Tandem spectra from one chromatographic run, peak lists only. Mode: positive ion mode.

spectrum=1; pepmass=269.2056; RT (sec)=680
98.9840 100 / 155.0455 8 / 211.1090 5 / 269.2080 62

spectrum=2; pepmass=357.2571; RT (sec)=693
95.0853 1 / 296.2947 11 / 297.2987 2 / 357.2605 100

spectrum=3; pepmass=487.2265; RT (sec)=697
98.9841 6 / 142.9380 31 / 313.2721 34 / 314.2762 10 / 367.2822 7 / 407.2733 5
487.2302 100

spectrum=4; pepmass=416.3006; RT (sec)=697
117.0907 18 / 163.1474 27 / 181.1591 30 / 199.1703 21 / 237.1156 100 / 255.1264 78
273.1365 58 / 317.2224 30 / 326.2273 42 / 357.2610 39

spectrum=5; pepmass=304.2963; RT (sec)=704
91.0541 100 / 92.0573 6 / 212.2374 26 / 213.2399 4 / 304.2993 95

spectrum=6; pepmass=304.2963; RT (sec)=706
91.0541 100 / 92.0574 6 / 212.2367 23 / 213.2400 3 / 304.2989 88

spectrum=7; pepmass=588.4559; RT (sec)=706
81.0701 3 / 83.0864 3 / 95.0852 3 / 97.1025 2 / 109.1016 4 / 266.2835 90
267.2872 18 / 312.2896 100 / 313.2925 21

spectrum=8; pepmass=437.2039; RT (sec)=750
177.0015 9 / 186.0066 14 / 195.0121 25 / 204.9801 20 / 217.0528 15 / 222.9907 14
235.0637 17 / 251.0743 10 / 253.0742 11 / 261.0423 36 / 270.1011 11 / 279.0533 30
279.1060 23 / 297.0635 27 / 298.1321 33 / 307.1372 80 / 409.1837 9 / 437.2077 100

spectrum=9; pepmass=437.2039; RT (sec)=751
167.9963 8 / 177.0014 11 / 186.0066 12 / 195.0123 18 / 204.9804 19 / 217.0526 14
222.9908 13 / 235.0642 15 / 251.0747 9 / 253.0745 11 / 261.0428 31 / 270.1004 11
279.0532 31 / 279.1058 20 / 297.0642 25 / 298.1323 33 / 307.1375 79 / 437.2079 100

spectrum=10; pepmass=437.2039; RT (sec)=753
167.9964 10 / 177.0014 11 / 186.0067 12 / 195.0123 19 / 204.0172 8 / 204.9801 18
217.0523 12 / 222.9908 14 / 235.0641 13 / 253.0744 10 / 261.0427 33 / 270.1006 11
279.0531 27 / 279.1064 22 / 297.0645 26 / 298.1320 32 / 307.1373 73 / 437.2083 100

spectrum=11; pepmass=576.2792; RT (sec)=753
149.0230 3 / 186.0067 2 / 195.0123 3 / 214.0378 3 / 223.0438 5 / 242.0693 3
251.0750 8 / 261.0423 3 / 270.1011 2 / 279.1062 5 / 301.1403 100 / 302.1438 10
307.1379 5 / 427.0696 2 / 437.2079 31 / 437.7099 16 / 438.2110 5 / 539.1949 2

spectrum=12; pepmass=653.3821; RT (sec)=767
181.0251 2 / 375.2504 17 / 376.2549 4 / 595.3810 4 / 653.3868 100

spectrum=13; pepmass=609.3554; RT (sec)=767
175.1105 2 / 301.1381 4 / 331.2249 4 / 333.1458 11 / 334.1487 2 / 523.2526 2
551.3561 6 / 552.3603 2 / 609.3608 100

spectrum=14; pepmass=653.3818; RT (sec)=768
375.2507 15 / 376.2543 4 / 595.3835 4 / 653.3869 100

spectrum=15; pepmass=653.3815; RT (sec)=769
375.2506 15 / 376.2534 4 / 567.2769 1 / 595.3823 4 / 596.3863 1 / 653.3865 100

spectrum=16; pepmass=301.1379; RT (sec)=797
81.0692 5 / 281.2475 10 / 299.2578 7 / 301.1407 100

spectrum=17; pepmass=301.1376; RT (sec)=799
81.0704 7 / 83.0853 7 / 85.1016 5 / 95.0854 11 / 97.1009 10 / 111.1166 11
263.2366 9 / 281.2464 21 / 282.2513 8 / 299.2590 20 / 301.1406 100

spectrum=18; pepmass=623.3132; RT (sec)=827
139.0017 3 / 157.0134 4 / 268.0688 6 / 273.0977 4 / 287.0972 3 / 296.1009 11
313.1306 3 / 324.1327 11 / 345.1375 5 / 352.1651 7 / 373.1699 5 / 401.2021 3
422.2051 100 / 422.7075 41 / 423.2091 12 / 423.2499 10 / 423.7087 3 / 423.7527 4

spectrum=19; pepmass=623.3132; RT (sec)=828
139.0030 3 / 157.0124 3 / 222.1384 3 / 268.0706 4 / 273.0992 5 / 296.1010 7
301.1304 4 / 324.1331 13 / 345.1400 5 / 352.1646 9 / 422.2056 100 / 422.7079 50
423.2094 10 / 423.2506 20 / 423.7507 8

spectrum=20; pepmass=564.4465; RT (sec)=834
223.0994 5 / 283.1959 8 / 293.1779 6 / 295.2247 13 / 311.1901 12 / 329.2005 6
347.2111 5 / 428.3322 100 / 428.8340 49 / 429.3356 15

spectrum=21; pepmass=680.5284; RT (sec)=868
112.0274 16 / 223.0482 5 / 231.1423 57 / 350.2570 76 / 350.7592 27 / 351.2616 10
353.2654 100 / 354.2690 17 / 515.3953 64 / 515.8975 39 / 516.3995 14

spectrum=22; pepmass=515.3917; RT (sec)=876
85.1018 4 / 95.0857 5 / 112.0279 29 / 121.0336 5 / 131.0014 14 / 149.0113 5
223.0488 25 / 231.1428 37 / 240.1481 8 / 295.1947 18 / 313.2057 12 / 313.2739 4
331.2152 8 / 350.2578 100 / 350.7588 41 / 351.2594 12 / 387.2423 17 / 515.3959 47

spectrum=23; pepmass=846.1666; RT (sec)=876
350.2577 100 / 350.7593 40 / 351.2609 11 / 351.7613 3 / 352.2552 2 / 359.2640 2
515.3959 43 / 515.8978 27 / 516.3994 9 / 516.9002 3 / 680.5351 2 / 681.0368 3

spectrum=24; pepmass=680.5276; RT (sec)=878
231.1425 14 / 350.2575 80 / 350.7593 33 / 351.2610 9 / 353.2657 100 / 354.2692 17
387.2414 3 / 515.3956 35 / 515.8978 23 / 516.3994 8

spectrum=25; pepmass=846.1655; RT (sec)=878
350.2578 100 / 350.7597 42 / 351.2605 11 / 351.7619 2 / 352.2558 3 / 359.2640 2
515.3958 35 / 515.8973 24 / 516.3990 9 / 680.5348 3

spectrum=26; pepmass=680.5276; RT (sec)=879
231.1429 14 / 350.2578 77 / 350.7595 32 / 351.2608 9 / 353.2661 100 / 354.2697 17
387.2423 3 / 515.3961 35 / 515.8978 22 / 516.3997 8 / 516.9002 2

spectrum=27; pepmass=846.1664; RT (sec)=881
350.2576 100 / 350.7596 44 / 351.2607 11 / 351.7610 2 / 352.2554 2 / 359.2636 2
515.3961 37 / 515.8978 21 / 516.3990 7 / 516.9004 2 / 680.5346 2 / 681.0358 2

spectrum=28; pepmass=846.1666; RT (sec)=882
350.2579 100 / 350.7595 41 / 351.2607 12 / 351.7621 2 / 352.2552 2 / 359.2642 3
515.3959 41 / 515.8978 25 / 516.3998 9 / 516.9012 2 / 680.5342 2 / 681.0365 2

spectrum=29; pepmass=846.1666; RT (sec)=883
350.2576 100 / 350.7598 39 / 351.2606 10 / 351.7601 2 / 352.2535 3 / 359.2634 3
515.3953 48 / 515.8967 29 / 516.3989 10 / 516.9005 3 / 680.5319 3

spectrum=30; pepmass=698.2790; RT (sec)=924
131.0853 5 / 159.1163 100 / 160.1200 13 / 174.1393 16 / 377.0536 4 / 393.0853 5
433.1186 16 / 551.1996 8 / 607.2584 13 / 622.2811 33 / 623.2850 14 / 635.2916 12
698.2852 19

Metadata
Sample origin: Burkholderia
Mass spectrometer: impact
Strain: Burkholderia cenocepacia K56-2
Time: 48 h
Medium: LB
Extract: ethyl acetate
Study: Burkholderia trimethoprim LB
